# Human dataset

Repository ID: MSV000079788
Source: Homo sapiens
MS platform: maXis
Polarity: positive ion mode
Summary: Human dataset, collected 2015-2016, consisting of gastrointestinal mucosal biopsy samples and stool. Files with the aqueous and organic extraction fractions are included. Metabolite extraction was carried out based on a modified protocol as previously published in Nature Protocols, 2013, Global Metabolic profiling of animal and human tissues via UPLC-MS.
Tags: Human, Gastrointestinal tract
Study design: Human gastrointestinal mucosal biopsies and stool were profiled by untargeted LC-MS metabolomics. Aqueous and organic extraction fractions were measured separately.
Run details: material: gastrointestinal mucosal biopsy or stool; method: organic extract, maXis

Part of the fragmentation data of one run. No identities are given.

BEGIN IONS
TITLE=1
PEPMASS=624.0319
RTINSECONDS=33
393.968 34
477.988 45
540.004 113
558.013 38
622.029 999
END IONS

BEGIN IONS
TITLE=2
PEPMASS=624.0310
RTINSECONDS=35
477.987 42
540.005 110
558.014 37
622.029 999
END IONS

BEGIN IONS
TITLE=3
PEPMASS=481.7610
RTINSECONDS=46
129.101 550
143.117 999
144.118 224
169.098 281
172.059 230
212.140 168
230.145 183
274.100 201
330.129 168
469.235 176
END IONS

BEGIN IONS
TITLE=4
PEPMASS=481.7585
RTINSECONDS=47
129.101 744
136.064 321
143.117 999
152.054 253
171.111 447
176.098 275
217.079 532
230.150 447
340.193 245
358.205 440
END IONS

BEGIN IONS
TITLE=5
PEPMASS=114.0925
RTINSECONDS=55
58.945 37
59.990 35
94.060 36
95.069 45
96.081 247
97.064 186
97.083 120
114.092 999
END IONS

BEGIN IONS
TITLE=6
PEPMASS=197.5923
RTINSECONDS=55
96.085 184
151.077 392
168.011 631
170.049 835
172.990 173
184.023 168
185.034 170
186.022 999
187.027 209
188.061 380
END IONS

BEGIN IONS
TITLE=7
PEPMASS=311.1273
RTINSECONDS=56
114.091 690
150.055 720
159.061 932
170.048 335
186.021 443
198.043 915
198.094 998
216.053 925
281.094 637
299.104 999
END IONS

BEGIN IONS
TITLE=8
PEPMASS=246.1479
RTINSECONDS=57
114.091 137
133.064 166
136.073 624
142.069 197
151.074 999
152.037 436
160.080 238
170.048 500
188.059 321
199.111 160
END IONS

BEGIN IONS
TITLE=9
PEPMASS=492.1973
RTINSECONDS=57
172.044 999
190.055 968
208.066 416
265.121 402
266.031 343
283.132 512
284.041 426
285.127 673
302.050 358
303.138 580
END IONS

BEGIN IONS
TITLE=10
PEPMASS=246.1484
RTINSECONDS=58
133.063 178
136.073 591
142.069 170
151.075 999
152.037 295
160.080 390
170.048 681
188.059 371
199.112 107
206.068 157
END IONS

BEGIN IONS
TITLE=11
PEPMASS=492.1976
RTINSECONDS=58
172.044 852
190.054 999
208.065 657
283.132 574
284.040 466
285.128 728
302.050 444
303.138 651
379.114 512
397.126 333
END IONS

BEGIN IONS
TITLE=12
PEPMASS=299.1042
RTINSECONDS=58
136.061 218
151.074 999
160.080 705
170.048 378
185.012 300
186.018 234
188.058 342
231.015 206
281.094 525
299.101 618
END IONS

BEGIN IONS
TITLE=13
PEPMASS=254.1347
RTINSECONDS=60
114.091 359
150.055 315
159.061 457
168.010 355
170.027 758
186.020 999
188.036 401
198.094 236
203.045 242
204.031 409
END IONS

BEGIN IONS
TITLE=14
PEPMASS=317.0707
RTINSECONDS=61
114.091 244
144.081 166
146.059 306
170.056 157
186.020 189
188.069 999
197.094 168
203.987 295
221.997 343
307.109 185
END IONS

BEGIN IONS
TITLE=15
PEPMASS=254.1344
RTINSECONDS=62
114.091 293
150.056 370
159.061 520
168.010 285
170.026 725
186.021 999
188.036 283
196.015 226
198.094 271
204.031 361
END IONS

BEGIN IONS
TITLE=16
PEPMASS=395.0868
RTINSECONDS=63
136.070 230
186.020 143
188.017 619
206.028 350
207.031 147
281.095 229
299.105 999
300.107 171
301.107 207
327.159 205
END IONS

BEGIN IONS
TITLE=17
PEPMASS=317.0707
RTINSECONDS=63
114.090 235
146.058 293
159.061 414
188.070 483
203.986 494
204.029 362
206.094 444
221.998 999
223.995 365
282.101 232
END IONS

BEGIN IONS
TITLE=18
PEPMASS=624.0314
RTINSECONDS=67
393.970 32
477.988 46
540.005 107
558.015 34
622.028 999
END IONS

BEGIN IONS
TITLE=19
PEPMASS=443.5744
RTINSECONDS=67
170.026 508
171.028 447
214.015 480
232.025 436
281.094 409
282.096 468
283.094 593
299.104 727
300.107 999
301.106 398
END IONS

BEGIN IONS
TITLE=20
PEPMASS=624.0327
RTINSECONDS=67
475.992 32
477.989 49
540.006 111
558.016 35
622.029 999
END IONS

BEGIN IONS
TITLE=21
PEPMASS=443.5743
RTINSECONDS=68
170.026 222
214.016 397
215.020 245
232.025 290
281.092 339
282.097 367
283.096 369
299.105 610
300.107 999
301.107 496
END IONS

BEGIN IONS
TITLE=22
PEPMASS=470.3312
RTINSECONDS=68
147.114 298
188.017 273
199.179 413
214.019 358
226.159 210
232.022 321
244.163 999
245.170 304
282.883 202
470.330 373
END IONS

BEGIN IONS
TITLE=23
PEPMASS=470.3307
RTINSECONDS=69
147.113 377
188.016 166
188.035 157
199.179 187
206.028 192
226.154 289
232.022 261
244.164 999
245.166 175
470.328 148
END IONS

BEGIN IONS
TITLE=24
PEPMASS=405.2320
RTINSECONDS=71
128.105 91
152.039 94
173.128 999
174.130 113
198.039 75
201.121 263
204.065 77
205.117 98
215.135 92
269.927 71
END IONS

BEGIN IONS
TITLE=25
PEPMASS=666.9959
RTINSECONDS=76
413.972 78
516.340 75
540.002 94
558.018 75
571.932 77
602.009 134
622.025 999
622.104 80
622.155 72
623.027 169
END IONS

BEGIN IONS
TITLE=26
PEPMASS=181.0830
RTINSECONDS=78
95.975 119
97.968 999
98.933 107
98.987 101
99.932 175
118.942 160
128.938 124
141.959 327
151.057 112
152.036 208
END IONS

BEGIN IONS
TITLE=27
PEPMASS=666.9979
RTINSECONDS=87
273.156 75
357.219 92
393.969 75
476.005 67
540.001 260
569.965 73
602.017 76
622.026 999
622.104 70
623.028 294
END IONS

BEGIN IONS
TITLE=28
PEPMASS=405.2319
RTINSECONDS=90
128.104 48
144.080 59
159.093 137
173.128 999
174.131 110
185.162 51
187.090 51
201.123 269
205.116 102
245.093 124
END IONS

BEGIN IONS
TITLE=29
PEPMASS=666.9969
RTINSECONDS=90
460.565 59
477.987 60
540.005 192
558.011 67
564.606 67
581.996 84
602.015 72
621.923 60
622.024 999
623.027 196
END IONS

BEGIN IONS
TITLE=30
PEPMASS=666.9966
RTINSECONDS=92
232.999 75
436.745 57
540.004 190
582.016 73
602.017 80
616.813 52
622.025 999
622.149 70
623.029 136
624.048 74
END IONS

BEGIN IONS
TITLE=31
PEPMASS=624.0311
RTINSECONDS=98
393.970 35
475.992 35
477.988 49
540.004 120
558.014 45
622.029 999
END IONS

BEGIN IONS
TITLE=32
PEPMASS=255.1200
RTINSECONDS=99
131.079 97
168.009 187
170.024 999
171.028 136
186.020 580
188.036 430
196.014 161
200.001 186
204.030 115
214.015 150
END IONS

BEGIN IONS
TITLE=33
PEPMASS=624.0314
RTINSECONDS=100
393.970 34
477.988 47
540.005 120
558.014 40
622.029 999
END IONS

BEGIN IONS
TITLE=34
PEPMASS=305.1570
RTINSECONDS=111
51.048 104
96.112 107
162.879 105
173.041 105
183.117 101
185.054 120
203.183 110
206.820 102
227.043 120
305.156 999
END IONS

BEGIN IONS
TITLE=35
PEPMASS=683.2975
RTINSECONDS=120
261.117 154
338.153 146
342.137 258
374.164 193
398.242 260
461.834 142
500.207 175
507.219 136
526.230 158
622.024 999
END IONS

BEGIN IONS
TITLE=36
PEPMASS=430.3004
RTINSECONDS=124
110.060 131
118.090 247
129.101 999
140.141 131
155.080 151
223.995 145
229.155 127
242.183 135
270.182 192
317.218 212
END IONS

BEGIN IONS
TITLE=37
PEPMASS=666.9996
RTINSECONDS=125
309.157 66
328.891 92
336.144 65
457.978 72
477.989 79
540.003 196
576.027 74
602.017 226
622.024 999
623.028 139
END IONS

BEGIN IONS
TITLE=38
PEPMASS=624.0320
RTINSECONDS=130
393.969 33
477.988 51
540.004 126
558.014 36
622.029 999
END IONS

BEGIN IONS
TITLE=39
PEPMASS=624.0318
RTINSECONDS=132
393.969 31
455.985 31
475.992 30
477.987 49
540.004 126
558.014 38
622.029 999
END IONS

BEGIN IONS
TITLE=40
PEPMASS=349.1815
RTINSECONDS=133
97.029 53
110.071 120
129.103 86
139.084 56
140.091 50
156.082 48
187.151 52
207.072 49
226.115 62
349.181 999
END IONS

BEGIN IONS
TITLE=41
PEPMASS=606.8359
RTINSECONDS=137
129.102 451
143.118 85
183.123 81
187.106 999
188.112 164
230.149 225
255.107 82
315.202 89
499.259 110
606.836 179
END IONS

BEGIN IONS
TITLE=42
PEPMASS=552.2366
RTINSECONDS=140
129.095 151
171.104 559
199.097 788
203.092 179
207.101 638
208.106 151
221.102 382
282.129 201
300.138 186
318.148 999
END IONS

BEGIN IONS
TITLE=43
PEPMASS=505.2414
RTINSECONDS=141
129.095 999
130.043 460
156.069 477
157.090 463
183.139 436
193.122 402
195.066 376
221.117 442
258.093 438
291.119 452
END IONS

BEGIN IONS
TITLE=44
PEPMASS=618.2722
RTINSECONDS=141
228.107 217
230.086 476
231.070 344
248.094 340
254.120 999
272.128 496
371.184 208
477.931 309
539.941 747
557.948 269
END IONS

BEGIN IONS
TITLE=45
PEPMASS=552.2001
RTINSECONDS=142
120.066 155
171.093 693
199.084 558
207.089 634
221.087 529
231.068 174
282.112 217
300.120 230
318.128 999
319.128 177
END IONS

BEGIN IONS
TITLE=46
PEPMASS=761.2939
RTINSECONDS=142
169.077 338
213.062 245
240.106 420
241.053 198
342.089 999
360.097 228
413.118 489
431.125 214
444.192 290
612.261 239
END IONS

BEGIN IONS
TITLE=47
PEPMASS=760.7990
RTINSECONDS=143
169.078 441
213.063 229
240.107 484
241.054 231
342.091 999
343.095 188
360.100 268
413.121 515
444.195 340
612.265 235
END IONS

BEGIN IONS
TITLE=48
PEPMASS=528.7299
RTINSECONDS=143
129.088 958
185.035 488
186.066 228
187.087 820
202.059 308
212.116 173
213.027 212
230.052 999
230.124 611
299.138 175
END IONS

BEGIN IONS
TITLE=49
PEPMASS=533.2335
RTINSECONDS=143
145.044 194
173.109 999
187.086 245
201.100 623
213.099 195
226.094 267
244.102 562
290.139 171
313.116 649
331.123 297
END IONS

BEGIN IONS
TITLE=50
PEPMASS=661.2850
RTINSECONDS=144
101.059 440
197.106 701
212.079 570
215.115 999
230.088 430
243.106 440
353.142 742
371.151 630
436.168 611
454.179 474
END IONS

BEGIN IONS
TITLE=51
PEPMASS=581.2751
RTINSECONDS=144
104.041 438
110.060 358
120.067 537
129.088 526
136.060 926
171.057 414
175.097 412
223.131 684
251.121 999
379.166 546
END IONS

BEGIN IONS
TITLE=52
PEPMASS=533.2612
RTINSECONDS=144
145.052 248
173.118 999
187.097 191
201.111 619
213.111 185
216.121 176
226.105 314
244.114 478
313.132 591
331.142 338
END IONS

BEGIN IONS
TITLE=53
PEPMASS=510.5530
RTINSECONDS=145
102.050 363
110.064 776
136.068 999
175.109 416
201.075 389
209.091 352
266.109 377
337.174 389
417.219 435
488.252 643
END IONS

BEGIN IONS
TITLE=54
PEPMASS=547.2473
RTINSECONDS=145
136.068 768
148.054 282
155.072 236
157.124 999
185.118 894
187.096 242
256.150 315
272.143 248
276.140 400
279.082 316
END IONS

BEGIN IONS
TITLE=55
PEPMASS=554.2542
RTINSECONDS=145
136.068 306
143.073 255
157.124 999
185.117 961
193.085 180
256.151 325
258.129 213
276.139 182
336.099 321
407.132 250
END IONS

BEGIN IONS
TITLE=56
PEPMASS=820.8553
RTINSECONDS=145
102.051 244
141.095 303
213.075 269
298.121 412
342.110 999
360.121 276
413.141 752
431.151 282
640.326 289
812.401 284
END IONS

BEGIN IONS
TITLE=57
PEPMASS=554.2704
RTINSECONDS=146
129.098 225
136.071 427
143.076 263
157.129 999
185.122 892
256.157 348
258.136 261
276.146 265
336.108 295
407.143 269
END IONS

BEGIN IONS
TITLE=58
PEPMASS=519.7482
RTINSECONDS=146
120.077 311
129.098 999
131.077 245
141.062 539
153.061 175
159.072 280
198.080 841
216.090 289
232.085 187
276.163 216
END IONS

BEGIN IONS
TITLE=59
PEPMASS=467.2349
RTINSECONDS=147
114.088 41
120.077 40
129.098 43
136.072 999
137.076 112
159.108 550
160.110 50
187.101 198
235.139 37
281.140 242
END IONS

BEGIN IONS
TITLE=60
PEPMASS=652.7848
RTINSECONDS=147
120.077 275
129.098 999
147.110 362
182.079 224
213.080 344
226.109 868
241.075 197
244.121 235
276.145 215
652.783 194
END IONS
